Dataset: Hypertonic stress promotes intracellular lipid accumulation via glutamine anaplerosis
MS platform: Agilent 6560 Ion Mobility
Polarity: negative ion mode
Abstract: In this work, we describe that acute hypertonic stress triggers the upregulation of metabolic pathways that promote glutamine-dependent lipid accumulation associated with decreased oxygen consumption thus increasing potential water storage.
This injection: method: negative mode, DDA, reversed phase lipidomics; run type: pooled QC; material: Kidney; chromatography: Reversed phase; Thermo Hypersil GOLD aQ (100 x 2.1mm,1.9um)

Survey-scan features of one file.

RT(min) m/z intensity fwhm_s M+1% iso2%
19.05 871.0531 3.3e3 54 - -
19.07 313.0074 4.4e3 42 - -
19.07 385.0109 4.1e3 9 - -
19.07 439.0103 3.9e3 7 - -
19.07 505.0145 3.5e3 8 - -
19.07 795.0419 3.5e3 14 - -
19.07 303.0006 3.5e3 11 - -
19.07 603.0293 3.4e3 47 - -
19.09 403.0111 4.4e3 116 - -
19.09 581.0252 4.2e3 50 - -
19.09 651.0351 3.9e3 89 - -
19.09 471.0156 3.8e3 77 - -
19.09 409.0075 3.3e3 7 - -
19.10 331.0023 5.3e3 51 - -
19.10 579.0294 5.0e3 36 - -
19.10 254.9909 4.7e3 4 - -
19.10 665.0368 4.2e3 76 - -
19.10 244.9851 3.5e3 10 - -
19.12 527.0244 4.5e3 38 - -
19.12 363.0072 4.5e3 29 - -
19.12 317.0056 4.0e3 8 - -
19.12 791.0463 4.0e3 93 - -
19.12 847.0506 3.8e3 55 - -
19.12 503.0210 3.6e3 50 - -
19.12 264.9935 3.6e3 15 - -
19.13 691.0371 4.1e3 74 - -
19.13 639.0349 3.9e3 67 - -
19.13 276.9989 3.8e3 10 - -
19.13 631.0353 3.7e3 7 - -
19.13 162.9827 3.6e3 46 - -
19.13 899.0571 3.6e3 47 - -
19.13 663.0379 3.5e3 12 - -
19.13 283.0028 3.4e3 6 - -
19.15 421.0161 4.8e3 19 - -
19.15 231.0034 3.7e3 44 - -
19.15 429.0135 3.6e3 38 - -
19.17 367.0086 4.2e3 68 - -
19.17 679.0361 4.0e3 57 - -
19.17 377.0081 3.8e3 27 - -
19.17 317.0010 3.6e3 4 - -
